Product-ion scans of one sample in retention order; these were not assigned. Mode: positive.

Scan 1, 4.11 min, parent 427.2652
427.263 100 / 361.422 19 / 109.065 19 / 237.038 16 / 267.155 15 / 299.179 15 / 354.093 15 / 163.146 15 / 275.178 15 / 417.173 14 / 225.157 14 / 221.080 14 / 227.130 13 / 111.082 13 / 102.064 13 / 183.133 13 / 218.125 13 / 226.878 13 / 244.870 13 / 172.058 12 / 377.260 12 / 409.216 12 / 225.079 12 / 395.270 12 / 425.275 12 / 85.038 12 / 139.108 12 / 268.098 12

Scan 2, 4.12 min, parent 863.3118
863.317 100 / 286.926 65 / 286.081 62 / 641.419 59 / 137.059 58 / 207.065 57 / 471.156 57 / 424.210 53 / 428.125 53 / 391.202 51 / 410.218 51 / 333.132 50 / 340.131 50 / 225.082 50 / 337.091 49 / 387.147 49 / 537.104 49 / 436.749 48 / 445.185 48 / 654.184 48 / 859.411 45 / 162.064 44 / 240.093 44 / 683.726 44 / 389.097 42 / 403.131 42 / 406.242 42 / 491.157 42

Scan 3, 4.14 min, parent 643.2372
167.073 100 / 191.072 52 / 417.152 46 / 641.314 37 / 408.252 37 / 555.006 33 / 227.076 32 / 109.071 30 / 182.085 30 / 154.057 29 / 499.132 29 / 225.076 29 / 277.117 29 / 284.107 28 / 480.265 28 / 612.215 28 / 218.090 27 / 179.144 26 / 265.093 26 / 292.101 26 / 81.031 26 / 137.059 25 / 256.072 25 / 319.107 25 / 563.195 25 / 279.105 24 / 313.053 24 / 439.207 24

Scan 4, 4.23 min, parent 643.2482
181.047 100 / 191.074 75 / 140.047 44 / 407.200 41 / 640.367 40 / 270.843 39 / 339.230 39 / 179.069 38 / 624.339 37 / 204.072 36 / 269.017 36 / 296.055 36 / 584.187 35 / 167.066 34 / 293.080 34 / 429.261 34 / 197.076 32 / 418.213 32 / 160.068 32 / 324.968 32 / 207.099 31 / 274.187 31 / 278.177 31 / 343.100 31 / 418.160 31 / 418.741 31 / 503.155 30 / 231.059 30

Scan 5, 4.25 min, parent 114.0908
114.094 100 / 114.136 5

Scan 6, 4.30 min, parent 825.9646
825.958 100 / 191.065 63 / 427.221 37 / 336.106 36 / 585.216 34 / 203.074 34 / 270.944 33 / 427.268 33 / 167.072 32 / 505.177 32 / 779.209 32 / 642.229 31 / 221.109 31 / 245.897 31 / 409.156 31 / 695.938 31 / 254.976 30 / 306.694 30 / 356.114 30 / 336.894 29 / 241.083 29 / 433.162 29 / 583.934 29 / 808.338 29 / 451.904 28 / 477.125 28 / 491.148 27 / 295.064 27

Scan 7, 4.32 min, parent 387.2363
247.086 100 / 356.146 91 / 203.122 79 / 169.080 78 / 290.232 75 / 193.089 74 / 173.055 72 / 387.236 72 / 149.093 70 / 350.199 70 / 201.110 69 / 223.127 67 / 246.134 67 / 220.132 64 / 235.099 64 / 327.046 64 / 385.225 64 / 182.120 63 / 262.104 58 / 329.113 58 / 229.141 56 / 385.260 56 / 367.135 54 / 105.068 53 / 325.165 52 / 235.126 51 / 335.225 51 / 179.106 49

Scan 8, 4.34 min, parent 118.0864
118.087 100 / 116.985 22 / 117.101 18 / 117.056 16 / 118.008 15

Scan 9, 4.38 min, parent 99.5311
90.526 100 / 99.531 81 / 97.027 34

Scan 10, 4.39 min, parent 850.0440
807.994 100 / 809.010 30 / 850.052 27 / 585.206 25 / 237.954 25 / 249.075 23 / 437.260 22 / 207.137 22 / 357.130 22 / 796.754 21 / 207.068 20 / 242.152 20 / 257.946 20 / 277.045 20 / 735.087 20 / 163.067 19 / 527.322 19 / 309.073 19 / 359.150 19 / 161.096 19 / 343.118 19 / 361.074 19 / 417.144 19 / 515.150 19 / 255.132 18 / 301.111 18 / 543.963 18 / 640.694 18

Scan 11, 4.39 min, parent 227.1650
149.059 100 / 181.118 44 / 175.154 41 / 128.070 37 / 167.064 35 / 177.080 35 / 193.158 34 / 90.975 31 / 107.126 30 / 225.082 28 / 83.061 27 / 149.130 25 / 189.780 6

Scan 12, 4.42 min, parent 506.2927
471.272 100 / 472.269 94 / 125.099 66 / 191.152 64 / 324.091 63 / 459.151 58 / 111.046 54 / 143.103 51 / 365.218 50 / 301.168 50 / 139.071 49 / 452.285 49 / 129.060 48 / 504.436 48 / 213.119 47 / 139.108 46 / 411.931 46 / 149.096 45 / 441.117 45 / 227.150 43 / 239.158 43 / 449.254 43 / 487.753 43 / 189.111 40 / 371.970 40 / 437.222 40 / 487.265 40 / 227.128 39

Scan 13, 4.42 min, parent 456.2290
456.230 100 / 125.101 56 / 235.199 56 / 245.130 55 / 91.055 55 / 143.106 55 / 187.117 52 / 221.115 52 / 150.061 51 / 236.170 51 / 454.280 50 / 209.112 47 / 228.101 45 / 304.162 44 / 231.135 43 / 140.071 42 / 277.184 42 / 354.269 42 / 166.092 40 / 211.092 40 / 423.257 40 / 227.058 39 / 267.022 39 / 211.150 38 / 418.241 37 / 269.138 36 / 247.071 35 / 363.208 35

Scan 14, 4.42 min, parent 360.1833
163.076 100 / 163.102 37 / 298.221 32 / 302.137 32 / 301.184 28 / 188.173 28 / 148.097 27 / 157.104 27 / 155.115 25 / 323.186 24 / 135.107 24 / 143.106 24 / 149.096 23 / 85.924 22 / 189.104 22 / 323.218 22 / 169.124 22 / 342.231 22 / 209.089 19 / 183.100 19 / 201.079 19 / 193.086 19 / 326.198 18 / 345.169 17 / 177.061 17 / 241.163 17 / 307.227 16 / 193.122 16

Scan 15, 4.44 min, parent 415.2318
415.227 100 / 219.062 55 / 173.050 39 / 171.111 38 / 397.372 38 / 285.130 37 / 145.108 35 / 191.070 35 / 184.146 33 / 211.127 33 / 235.126 33 / 101.060 32 / 336.214 32 / 125.098 31 / 147.081 31 / 207.108 31 / 143.108 30 / 155.105 28 / 379.174 27 / 151.073 27 / 181.043 27 / 211.173 26 / 258.163 26 / 284.077 26 / 307.206 26 / 396.203 26 / 227.141 24 / 381.345 24

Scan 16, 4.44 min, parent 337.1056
337.109 100 / 217.139 52 / 182.131 51 / 203.065 47 / 281.196 41 / 335.229 39 / 142.118 35 / 318.926 35 / 168.053 32 / 109.065 31 / 213.119 30 / 284.208 29 / 123.043 29 / 196.095 28 / 295.183 26 / 107.083 25 / 319.288 25 / 307.060 24 / 151.081 22 / 291.218 22 / 144.063 20 / 303.316 19 / 320.297 19 / 332.276 19 / 78.030 4 / 219.916 4 / 238.153 4

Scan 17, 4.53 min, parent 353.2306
353.231 100 / 201.166 59 / 171.107 46 / 163.075 44 / 321.220 44 / 117.088 42 / 83.046 41 / 268.952 41 / 110.064 38 / 334.312 38 / 288.909 35 / 152.860 34 / 90.973 32 / 248.175 32 / 326.184 30 / 351.210 29 / 306.997 28 / 164.074 27 / 334.909 25 / 283.203 25 / 295.156 24 / 330.886 24 / 127.111 20 / 249.191 20 / 117.064 16 / 195.175 15 / 77.893 4

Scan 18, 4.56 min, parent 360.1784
163.073 100 / 167.070 63 / 105.032 44 / 343.122 43 / 280.214 41 / 327.214 39 / 301.160 37 / 317.114 37 / 324.234 37 / 327.255 36 / 106.038 35 / 167.106 34 / 317.047 34 / 326.173 34 / 343.159 34 / 314.211 33 / 221.162 32 / 327.122 31 / 139.075 31 / 291.191 31 / 358.280 31 / 253.053 30 / 243.171 28 / 149.093 28 / 217.201 28 / 226.094 27 / 325.179 27 / 164.080 26

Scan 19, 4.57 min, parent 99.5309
88.025 100 / 79.017 24 / 97.030 20

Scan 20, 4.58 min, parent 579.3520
579.343 100 / 576.310 44 / 523.426 35 / 516.273 27 / 396.164 27 / 577.312 27 / 225.161 25 / 271.101 25 / 385.131 25 / 298.873 25 / 374.120 25 / 525.329 25 / 377.233 24 / 405.261 24 / 493.265 24 / 541.304 24 / 319.121 24 / 307.185 23 / 562.298 23 / 95.084 23 / 403.210 23 / 211.101 22 / 366.161 22 / 519.300 22 / 400.290 21 / 289.169 21 / 351.185 21 / 323.157 20

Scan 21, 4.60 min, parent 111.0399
87.004 100 / 102.036 75 / 97.026 66 / 109.040 65 / 88.023 49 / 99.026 47

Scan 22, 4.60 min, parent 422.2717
387.241 100 / 125.100 58 / 189.117 43 / 382.195 33 / 349.176 32 / 362.234 32 / 199.108 31 / 359.237 31 / 223.106 30 / 172.105 28 / 97.097 27 / 195.061 27 / 245.181 27 / 407.156 26 / 171.098 25 / 223.061 25 / 118.114 25 / 189.074 25 / 313.186 24 / 420.285 24 / 369.226 23 / 309.213 23 / 407.216 22 / 178.025 21 / 211.202 20 / 385.248 20 / 249.184 20 / 367.254 20

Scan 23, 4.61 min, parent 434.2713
400.250 100 / 245.147 80 / 432.279 76 / 109.071 72 / 127.111 69 / 162.104 65 / 399.228 65 / 243.183 63 / 252.168 63 / 379.242 63 / 162.999 62 / 243.134 61 / 352.214 61 / 354.894 53 / 411.689 53 / 293.039 52 / 375.213 52 / 251.124 50 / 362.284 50 / 383.191 50 / 129.055 48 / 350.106 48 / 223.091 47 / 156.072 46 / 181.048 46 / 257.139 46 / 327.154 46 / 197.115 44

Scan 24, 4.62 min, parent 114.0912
114.091 100 / 113.947 17 / 114.351 5

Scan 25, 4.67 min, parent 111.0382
87.003 100 / 97.030 65 / 88.021 64 / 106.034 62 / 100.032 61 / 94.906 53 / 104.905 52 / 101.092 29 / 96.116 25

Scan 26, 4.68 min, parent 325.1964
99.044 100 / 275.205 68 / 232.133 57 / 115.077 44 / 97.060 43 / 173.152 40 / 287.191 40 / 307.248 38 / 309.199 37 / 272.182 36 / 291.195 36 / 323.228 34 / 193.144 33 / 119.090 33 / 271.202 29 / 236.203 23 / 309.758 20 / 308.196 19 / 323.193 16

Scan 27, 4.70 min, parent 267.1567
267.156 100 / 248.003 41 / 117.092 37 / 249.144 32 / 251.162 32 / 251.200 30 / 113.108 28 / 264.245 28 / 251.809 18

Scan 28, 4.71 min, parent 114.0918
114.091 100 / 96.079 15

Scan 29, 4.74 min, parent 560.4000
560.396 100 / 140.076 72 / 142.142 67 / 368.848 65 / 381.186 65 / 95.086 64 / 161.066 64 / 177.114 64 / 228.164 63 / 396.849 60 / 97.101 59 / 522.351 59 / 502.241 56 / 129.125 55 / 134.106 55 / 233.115 54 / 265.161 54 / 147.095 53 / 299.186 53 / 337.091 53 / 523.326 53 / 227.097 52 / 178.110 50 / 363.226 50 / 451.258 50 / 317.200 50 / 527.308 49 / 174.134 48

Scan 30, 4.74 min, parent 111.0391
88.024 100 / 97.025 91 / 74.975 89 / 111.039 87 / 98.989 28

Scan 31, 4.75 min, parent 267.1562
267.156 100 / 183.103 50 / 147.119 33 / 225.159 30 / 261.104 25 / 251.168 22 / 220.205 17 / 240.821 4

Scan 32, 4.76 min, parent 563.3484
563.351 100 / 507.351 46 / 201.082 45 / 503.365 41 / 561.359 41 / 289.183 40 / 461.207 39 / 301.950 38 / 337.098 38 / 275.162 36 / 337.193 36 / 321.202 35 / 470.224 35 / 293.216 35 / 334.199 35 / 461.322 35 / 543.504 35 / 560.390 35 / 333.088 34 / 528.271 34 / 115.036 33 / 258.080 33 / 263.093 33 / 429.014 33 / 526.122 33 / 133.081 33 / 205.161 33 / 263.122 32

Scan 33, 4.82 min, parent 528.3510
143.139 100 / 143.113 75 / 518.997 73 / 179.106 70 / 518.653 70 / 385.120 69 / 282.144 66 / 467.049 66 / 199.113 63 / 233.122 63 / 411.286 60 / 478.324 60 / 525.274 58 / 123.089 57 / 307.193 57 / 371.181 57 / 436.342 57 / 467.268 57 / 484.934 57 / 141.075 56 / 271.170 56 / 273.184 56 / 291.191 56 / 421.308 56 / 90.975 55 / 525.325 55 / 259.174 54 / 107.083 53

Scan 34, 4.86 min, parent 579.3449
577.327 100 / 339.153 64 / 579.345 62 / 392.741 52 / 207.111 50 / 375.174 49 / 577.285 48 / 163.799 47 / 225.954 45 / 233.079 42 / 357.276 42 / 308.165 41 / 425.264 41 / 499.230 41 / 508.233 41 / 143.103 39 / 211.132 39 / 163.151 38 / 455.228 36 / 462.253 36 / 325.201 35 / 562.308 35 / 306.190 34 / 523.358 34 / 231.126 33 / 191.147 33 / 477.325 33 / 496.280 33

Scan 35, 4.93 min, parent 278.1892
278.187 100 / 261.226 45 / 243.044 42 / 220.938 40 / 108.073 33 / 125.055 31 / 127.113 31 / 240.907 31 / 259.196 31 / 107.085 30 / 149.018 29 / 115.053 29 / 153.052 27 / 118.071 26 / 245.193 26 / 167.082 25 / 233.191 24 / 204.101 24 / 233.125 23 / 191.089 21 / 155.080 18 / 204.044 18 / 150.039 12 / 105.070 5

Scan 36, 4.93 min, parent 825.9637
825.968 100 / 444.284 38 / 508.184 33 / 385.120 31 / 487.933 30 / 249.150 30 / 252.936 30 / 657.967 30 / 418.237 29 / 249.957 29 / 531.324 29 / 449.916 28 / 240.179 27 / 322.939 27 / 741.033 27 / 233.152 26 / 663.035 25 / 821.999 25 / 206.108 25 / 409.952 25 / 493.812 24 / 551.327 24 / 585.081 24 / 318.280 24 / 347.147 24 / 431.236 24 / 644.256 24 / 779.220 24

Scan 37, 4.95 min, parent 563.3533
561.340 100 / 563.357 100 / 307.182 63 / 277.227 59 / 375.192 59 / 189.113 53 / 192.123 53 / 209.155 53 / 125.095 53 / 320.230 53 / 371.096 52 / 561.398 52 / 221.079 50 / 375.085 50 / 107.085 49 / 360.209 49 / 245.134 48 / 447.268 48 / 121.057 47 / 399.177 47 / 561.201 47 / 80.887 45 / 367.242 45 / 139.080 44 / 159.111 44 / 207.134 44 / 279.166 44 / 322.207 44

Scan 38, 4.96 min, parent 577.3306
555.512 100 / 577.338 99 / 385.221 95 / 163.039 91 / 171.118 88 / 138.060 85 / 155.112 79 / 185.121 78 / 143.103 77 / 302.901 76 / 262.110 73 / 427.138 73 / 434.272 73 / 546.209 73 / 150.098 71 / 261.113 70 / 459.240 68 / 279.110 66 / 125.098 65 / 201.163 65 / 231.136 65 / 427.282 65 / 337.095 63 / 545.271 62 / 575.329 61 / 175.112 60 / 421.145 60 / 531.374 59

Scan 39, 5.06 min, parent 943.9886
943.987 100 / 387.222 24 / 280.057 23 / 301.170 22 / 307.046 21 / 401.153 21 / 333.157 21 / 495.165 18 / 403.290 17 / 611.256 17 / 767.109 17 / 140.073 17 / 319.192 17 / 373.190 17 / 378.141 17 / 922.971 17 / 471.164 17 / 247.202 16 / 550.314 16 / 647.297 16 / 463.305 16 / 575.317 15 / 628.250 15 / 630.359 15 / 518.281 15 / 627.229 15 / 437.305 15 / 501.244 14

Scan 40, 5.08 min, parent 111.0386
97.030 100 / 88.022 81 / 99.016 48 / 100.032 45 / 109.013 30

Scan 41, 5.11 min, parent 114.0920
114.093 100 / 114.116 18 / 114.053 12

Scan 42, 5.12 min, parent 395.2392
395.237 100 / 183.103 64 / 189.132 63 / 279.163 62 / 160.091 58 / 175.114 58 / 361.199 57 / 393.214 56 / 197.115 55 / 125.093 53 / 155.105 47 / 319.377 44 / 209.115 41 / 281.160 41 / 121.123 40 / 183.130 39 / 262.223 39 / 319.220 39 / 196.112 36 / 203.023 35 / 328.933 35 / 359.203 35 / 341.224 34 / 347.196 34 / 99.044 34 / 347.088 34 / 379.251 33 / 207.102 29

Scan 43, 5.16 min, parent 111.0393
88.023 100 / 99.012 66 / 87.004 49

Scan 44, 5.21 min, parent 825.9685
825.967 100 / 114.089 46 / 631.244 46 / 663.589 44 / 245.197 43 / 333.107 43 / 383.180 43 / 338.886 41 / 213.148 40 / 263.905 40 / 315.114 40 / 823.722 38 / 513.212 36 / 595.106 36 / 247.937 34 / 478.868 34 / 329.174 33 / 440.179 33 / 367.178 32 / 411.097 32 / 706.419 32 / 368.905 32 / 823.540 32 / 677.280 31 / 357.916 30 / 410.919 30 / 689.352 29 / 249.031 28

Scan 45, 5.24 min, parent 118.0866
118.086 100 / 118.112 21 / 118.104 15 / 118.248 6 / 118.335 4

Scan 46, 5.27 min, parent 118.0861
118.087 100 / 118.026 15 / 117.974 13 / 118.121 9

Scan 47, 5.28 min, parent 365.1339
365.137 100 / 305.255 46 / 140.142 45 / 163.103 43 / 89.059 41 / 293.138 40 / 309.168 39 / 257.174 36 / 294.238 35 / 345.187 35 / 344.914 34 / 363.302 34 / 280.893 33 / 223.136 28 / 277.177 18 / 296.877 18 / 250.872 5

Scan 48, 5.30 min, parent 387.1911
387.186 100 / 331.134 74 / 113.098 61 / 163.075 58 / 357.092 53 / 155.110 51 / 105.036 50 / 370.224 50 / 107.048 49 / 349.195 48 / 260.186 44 / 231.082 43 / 231.177 39 / 275.066 39 / 93.069 39 / 175.130 38 / 357.216 38 / 297.192 37 / 235.086 36 / 291.106 36 / 347.155 36 / 351.256 34 / 261.188 34 / 345.014 32 / 348.980 32 / 293.277 30 / 185.113 29 / 371.257 29

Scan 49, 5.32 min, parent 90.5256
88.024 100 / 79.013 50

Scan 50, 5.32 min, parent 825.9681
825.959 100 / 248.927 26 / 381.213 24 / 441.180 24 / 365.241 22 / 268.134 22 / 559.107 22 / 335.906 22 / 485.139 22 / 212.921 21 / 472.909 21 / 519.309 21 / 355.899 20 / 695.938 20 / 471.937 19 / 590.223 19 / 228.119 19 / 365.123 19 / 535.308 19 / 249.929 18 / 182.934 18 / 823.471 18 / 542.883 17 / 443.090 17 / 786.323 17 / 385.127 17 / 630.011 17 / 822.512 16

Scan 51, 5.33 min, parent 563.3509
561.340 100 / 520.946 56 / 563.355 52 / 245.941 49 / 251.203 47 / 265.164 47 / 355.216 47 / 84.053 46 / 95.084 46 / 393.166 44 / 503.213 44 / 117.094 41 / 543.314 41 / 143.106 39 / 341.232 39 / 409.172 39 / 217.139 38 / 119.088 37 / 431.179 37 / 167.111 36 / 460.144 36 / 269.151 35 / 484.299 35 / 235.123 35 / 433.311 35 / 499.190 35 / 199.113 34 / 254.098 33

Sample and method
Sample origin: Homo sapiens
Mass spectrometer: maXis
Time: week 8
Method: C18 positive ESI, maXis Q-TOF
Material: skin swab, Foot
Treatment: personal products resumed
Clinical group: healthy
Data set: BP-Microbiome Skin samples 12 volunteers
